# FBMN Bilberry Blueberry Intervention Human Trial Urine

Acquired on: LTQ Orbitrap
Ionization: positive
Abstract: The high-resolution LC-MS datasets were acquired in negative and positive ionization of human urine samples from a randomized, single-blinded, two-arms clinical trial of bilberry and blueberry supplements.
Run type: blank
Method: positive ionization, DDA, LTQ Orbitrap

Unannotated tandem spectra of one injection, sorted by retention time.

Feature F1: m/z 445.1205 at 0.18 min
120.0199 8
142.8347 8
159.8492 3
167.9603 5
170.9639 4
199.8346 11
245.0751 4
270.0431 11
278.0497 5
283.6849 15
292.0373 4
299.2759 4
340.7082 33
340.8148 5
341.0197 11
342.7675 7
346.4300 4
352.7105 15
359.0278 6
375.2462 3
409.0587 9
429.0893 100

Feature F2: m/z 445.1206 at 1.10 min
120.0091 5
142.0599 4
142.8203 9
167.9616 4
199.0370 7
199.7747 5
199.8025 4
199.8328 10
199.8609 6
199.9415 4
200.0255 4
252.8781 3
270.0175 11
277.7626 4
280.0571 5
329.9666 6
340.7017 30
341.0168 7
342.7719 9
348.8885 7
352.6771 13
409.0201 8
429.0890 100

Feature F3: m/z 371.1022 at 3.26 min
95.8597 11
120.0268 16
133.8697 7
142.8413 15
167.9590 9
199.0399 11
199.7869 14
199.8355 29
199.8613 10
199.9165 11
199.9410 8
270.0625 18
278.6941 7
330.1684 9
330.3601 8
340.6879 54
342.7714 16
352.7300 23
355.0706 100

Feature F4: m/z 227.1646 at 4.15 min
55.9694 11
55.9732 23
55.9787 11
55.9822 13
55.9853 32
55.9913 17
55.9927 17
55.9947 18
55.9981 16
56.0014 15
56.0090 14
56.0118 14
56.0178 23
56.0267 10
56.0303 13
56.0391 17
56.0513 17
56.0637 15
71.8890 11
71.9062 14
71.9081 14
71.9201 14
71.9257 10
71.9399 13
71.9846 10
135.1174 10
199.8368 15
209.1539 100

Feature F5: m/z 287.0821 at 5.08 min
71.9044 7
71.9173 8
71.9224 15
71.9315 9
71.9367 6
71.9402 6
71.9445 7
71.9554 9
71.9668 7
71.9720 6
71.9867 7
71.9927 6
71.9958 5
72.0031 4
72.0107 6
95.8567 5
120.0257 5
133.8234 6
133.8419 5
142.8416 6
177.0676 100
199.0416 5
199.8236 8
199.8424 9
199.8846 4
199.9693 5
200.0063 5
270.0606 9

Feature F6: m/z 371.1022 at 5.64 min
90.1143 4
95.8570 5
120.0327 8
133.8353 4
142.8486 7
167.9625 4
199.0414 5
199.7850 6
199.8120 4
199.8998 3
199.9300 5
200.0134 4
270.0739 9
330.2482 3
330.3765 4
340.6985 25
340.8039 5
342.7798 6
348.9069 3
352.7484 9
355.0704 100

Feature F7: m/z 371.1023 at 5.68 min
90.0923 4
95.8563 4
95.8853 4
120.0171 5
142.8308 4
167.9622 4
199.0419 5
199.7772 7
199.7979 7
199.8220 6
199.8730 5
199.9175 5
199.9339 5
199.9522 4
200.0168 5
200.2423 4
270.0387 8
279.9919 4
330.2443 5
340.6635 6
340.6983 24
340.7734 5
342.7779 9
348.9098 5
352.7017 9
353.1837 4
355.0704 100
365.8415 4

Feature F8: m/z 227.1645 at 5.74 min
55.9712 22
55.9832 43
55.9857 19
55.9944 23
55.9967 32
56.0011 16
56.0066 24
56.0112 27
56.0138 32
56.0161 23
56.0208 25
56.0243 17
56.0269 22
56.0297 26
56.0468 21
56.0522 21
56.0582 21
56.0644 15
56.0703 16
56.0768 16
71.9014 17
71.9045 20
71.9180 17
71.9215 22
71.9424 22
71.9537 21
71.9701 15
209.1538 100

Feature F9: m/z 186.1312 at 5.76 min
55.9757 12
55.9781 23
55.9813 25
55.9857 13
55.9902 24
55.9935 23
55.9979 19
56.0054 13
56.0119 12
56.0208 24
56.0283 14
56.0316 14
56.0346 24
56.0470 14
56.0499 15
56.0541 13
56.0621 12
71.9012 13
71.9142 16
71.9186 16
71.9250 11
71.9515 13
71.9657 15
71.9717 11
71.9966 15
127.0936 11
145.1044 100
163.1150 53

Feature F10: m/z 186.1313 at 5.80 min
55.9647 16
55.9766 28
55.9833 12
55.9890 15
55.9930 32
55.9988 22
56.0067 13
56.0115 15
56.0171 19
56.0251 15
56.0279 22
56.0374 10
56.0403 20
56.0527 13
56.0650 11
71.8960 18
71.9139 14
71.9187 11
71.9297 11
71.9380 13
71.9521 16
71.9583 10
71.9700 10
71.9896 10
72.0071 10
120.0147 10
145.1044 100
163.1151 58

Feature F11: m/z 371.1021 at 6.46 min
95.8682 6
95.8752 10
95.9027 8
120.0456 11
133.8295 6
133.8401 9
133.8712 8
142.8631 7
199.0438 7
199.7611 5
199.8165 8
199.8443 7
199.8878 9
199.9236 11
199.9378 5
199.9744 6
200.0059 8
200.2238 6
270.1015 13
283.1115 5
307.3130 5
330.2791 7
330.3528 6
340.6999 24
340.7354 8
342.7826 11
352.7840 12
355.0704 100

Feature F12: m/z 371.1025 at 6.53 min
95.8615 12
95.8889 10
95.9160 6
120.0212 12
133.8556 10
133.8682 5
133.8992 7
142.8349 8
170.9641 6
199.0465 8
199.8013 10
199.8167 15
199.8424 8
199.8586 8
199.8738 6
199.8976 10
199.9376 6
199.9659 13
199.9853 7
200.0377 9
270.0465 14
330.2609 6
340.7156 29
340.7691 8
342.7943 12
348.9037 7
352.7138 15
355.0706 100

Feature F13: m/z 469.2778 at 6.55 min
120.0216 7
133.8240 6
133.8331 10
133.8434 7
133.8735 6
133.9205 5
142.8359 7
199.0455 6
199.7724 5
199.8181 12
199.8452 8
199.8914 5
199.9297 12
200.0092 8
200.0867 6
270.0486 9
307.2537 5
320.1716 5
330.2811 6
330.3755 5
340.7078 19
340.7408 18
342.7929 11
348.9138 5
352.7172 13
409.0670 7
433.2547 10
451.2662 100

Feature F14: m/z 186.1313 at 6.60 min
55.9790 9
55.9822 12
55.9860 8
55.9913 16
55.9940 13
55.9982 11
56.0044 11
56.0079 18
56.0120 11
56.0148 9
56.0197 10
56.0238 10
56.0298 11
56.0325 14
56.0363 7
56.0426 8
56.0457 10
56.0546 7
56.0579 8
71.9170 10
71.9224 8
71.9387 11
71.9555 8
71.9607 9
71.9744 9
127.0940 9
145.1043 100
163.1149 53

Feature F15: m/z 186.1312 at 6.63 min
55.9973 6
56.0065 9
56.0105 12
56.0161 10
56.0229 18
56.0264 11
56.0307 10
56.0357 9
56.0380 9
56.0422 11
56.0469 12
56.0520 6
56.0593 8
56.0632 8
56.0747 8
56.0793 6
71.9316 6
71.9480 6
71.9559 10
71.9689 8
71.9738 9
71.9901 6
71.9973 6
95.8865 7
127.0937 17
133.8199 7
145.1045 100
163.1150 55

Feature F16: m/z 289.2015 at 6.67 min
71.9123 5
71.9216 4
71.9301 7
71.9387 4
71.9428 8
71.9481 6
71.9611 6
71.9707 8
71.9752 7
71.9825 5
71.9963 5
72.0063 5
95.8674 5
121.0132 9
133.8663 4
137.0086 14
153.0032 9
199.7800 5
199.8438 7
199.8628 7
199.9230 5
199.9877 6
200.0694 5
205.1075 51
221.1026 100
223.1179 7
239.1132 36
289.2012 10

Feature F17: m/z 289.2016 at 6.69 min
71.9370 6
71.9409 5
71.9487 5
71.9547 7
71.9593 8
71.9664 5
71.9712 5
71.9937 4
72.0016 4
72.0076 5
72.0097 5
72.0273 4
95.8767 4
121.0135 9
133.8413 4
133.8761 4
137.0083 14
153.0033 12
199.0444 5
199.8419 6
199.8527 6
199.9338 4
205.1074 50
221.1024 100
223.1184 8
239.1129 33
270.0547 6
289.2031 8

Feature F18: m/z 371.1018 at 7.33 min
95.8614 11
95.8724 8
95.8892 10
95.8993 10
95.9169 7
120.0276 10
133.8318 8
133.8516 7
133.8976 6
142.8437 10
167.9617 8
170.9657 7
199.0512 9
199.8296 10
199.8487 20
199.9206 13
199.9528 9
199.9844 7
200.0125 9
200.0465 8
200.0660 8
200.0932 8
200.1281 7
270.0616 17
340.7258 43
342.7744 16
352.7330 17
355.0698 100

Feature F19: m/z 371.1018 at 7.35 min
95.8749 8
95.9009 7
95.9282 8
101.9134 6
120.0414 9
133.8356 10
133.8461 12
133.8953 6
133.9064 7
142.8594 9
167.9653 10
199.0500 11
199.8010 10
199.8329 7
199.8493 15
199.8857 10
199.9401 15
199.9629 8
200.0410 12
200.1255 11
200.2555 5
270.0907 13
281.3491 6
340.7032 21
340.7430 31
342.7838 15
352.7710 16
355.0701 100

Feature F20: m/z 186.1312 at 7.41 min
55.9969 5
55.9991 4
56.0099 10
56.0116 6
56.0142 4
56.0218 12
56.0277 12
56.0322 8
56.0353 4
56.0411 7
56.0466 4
56.0563 12
56.0595 6
56.0655 5
56.0688 8
56.0769 5
56.0819 5
71.9381 5
71.9532 7
71.9562 7
71.9653 5
71.9767 5
71.9893 5
72.0003 7
95.8606 4
127.0937 13
145.1043 100
163.1149 53

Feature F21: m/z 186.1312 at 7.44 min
55.9963 4
55.9993 5
56.0027 7
56.0086 8
56.0108 6
56.0148 11
56.0193 4
56.0223 5
56.0253 8
56.0359 5
56.0390 12
56.0480 8
56.0603 8
56.0648 3
56.0711 6
56.0829 6
71.9285 4
71.9374 4
71.9461 7
71.9551 4
71.9768 5
71.9783 5
71.9923 5
72.0105 5
127.0939 12
133.8856 3
145.1044 100
163.1150 53

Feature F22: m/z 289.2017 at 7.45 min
71.9368 4
71.9404 3
71.9482 3
71.9540 6
71.9756 3
71.9885 4
71.9928 3
72.0084 4
72.0165 3
72.0267 4
72.0340 3
72.0451 2
95.8793 2
121.0136 10
133.8842 2
137.0086 15
142.8448 2
153.0037 11
199.8441 4
200.0074 4
200.0926 3
205.1077 50
221.1026 100
223.1185 6
239.1132 34
270.0654 3
283.6853 5
289.2010 7

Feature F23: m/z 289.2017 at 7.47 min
71.9170 5
71.9324 12
71.9370 10
71.9420 8
71.9598 8
71.9674 11
71.9819 8
71.9846 6
71.9983 6
72.0068 5
72.0151 7
72.0191 5
95.8599 7
121.0136 8
133.8249 6
133.8986 5
137.0087 15
153.0036 11
199.0497 5
199.8610 7
199.8821 5
199.9548 6
205.1077 50
221.1027 100
223.1181 8
239.1132 33
283.6849 10
289.2022 7

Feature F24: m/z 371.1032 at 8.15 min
95.8798 9
95.8913 11
95.9189 11
133.8379 10
133.8663 10
143.0185 10
167.9633 9
170.9707 10
173.0519 14
199.0523 10
199.7734 9
199.7915 7
199.8372 11
199.8624 10
199.8971 9
199.9192 7
199.9336 13
199.9537 9
199.9892 16
200.0334 8
200.0723 12
200.1553 10
330.3495 7
340.7336 40
342.7825 16
348.9259 9
353.1680 24
355.0705 100

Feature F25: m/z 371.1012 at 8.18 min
95.8554 17
95.8654 9
95.8826 13
95.9093 8
95.9195 8
120.0274 14
133.8338 8
133.8493 11
133.8818 7
142.8479 8
199.0493 9
199.8048 9
199.8420 31
199.8955 10
199.9385 16
199.9617 13
199.9864 7
200.0210 11
200.0501 8
200.1048 7
270.0609 13
330.3289 7
330.3773 7
340.7415 48
340.8475 8
342.7834 17
352.7399 17
355.0702 100

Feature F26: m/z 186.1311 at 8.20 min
55.9989 6
56.0032 6
56.0124 12
56.0156 8
56.0190 5
56.0246 8
56.0287 7
56.0316 13
56.0358 7
56.0379 8
56.0421 8
56.0464 6
56.0525 8
56.0599 6
56.0695 7
56.0727 7
56.0854 5
71.9390 5
71.9451 7
71.9570 5
71.9632 5
71.9691 9
71.9769 5
71.9823 5
72.0052 5
127.0937 14
145.1044 100
163.1150 53

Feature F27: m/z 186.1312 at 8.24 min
55.9919 6
56.0008 11
56.0038 10
56.0070 8
56.0128 9
56.0202 15
56.0322 8
56.0350 13
56.0392 9
56.0432 9
56.0532 6
56.0600 6
56.0626 5
56.0653 6
56.0724 7
56.0751 6
71.9290 8
71.9469 7
71.9538 5
71.9696 7
71.9745 6
72.0004 5
72.0100 5
72.0173 5
120.0296 5
127.0937 13
145.1045 100
163.1151 54

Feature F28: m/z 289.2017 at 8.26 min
71.9289 5
71.9431 5
71.9457 9
71.9548 7
71.9660 5
71.9740 6
71.9833 8
71.9878 6
71.9944 6
72.0092 5
72.0265 4
94.8564 5
120.0538 5
121.0136 11
133.8386 6
137.0088 15
153.0034 9
199.8276 5
199.8429 4
199.8875 4
199.9276 4
199.9477 5
205.1077 48
221.1028 100
223.1186 7
239.1135 33
270.1183 6
289.2023 9

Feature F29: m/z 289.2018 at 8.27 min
71.9279 10
71.9414 9
71.9462 11
71.9580 13
71.9638 18
71.9759 14
71.9807 21
71.9904 14
71.9977 9
72.0006 9
72.0196 13
72.0453 8
95.8624 8
120.0291 8
121.0134 9
133.8319 13
137.0082 13
142.8445 10
153.0036 17
199.8407 9
199.9225 16
199.9765 11
200.0563 11
205.1076 55
221.1027 100
239.1134 34
270.0635 13
289.2025 9

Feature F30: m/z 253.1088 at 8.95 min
56.0034 22
56.0068 27
56.0114 16
56.0174 37
56.0203 27
56.0242 18
56.0299 37
56.0327 45
56.0386 21
56.0432 24
56.0551 20
56.0570 28
56.0696 23
56.0749 21
56.0820 18
56.0874 17
71.9490 20
71.9655 30
71.9697 17
72.0055 15
190.9748 17
190.9838 18
190.9978 24
199.8825 16
199.9258 15
235.0964 100
235.1328 15
235.1686 21
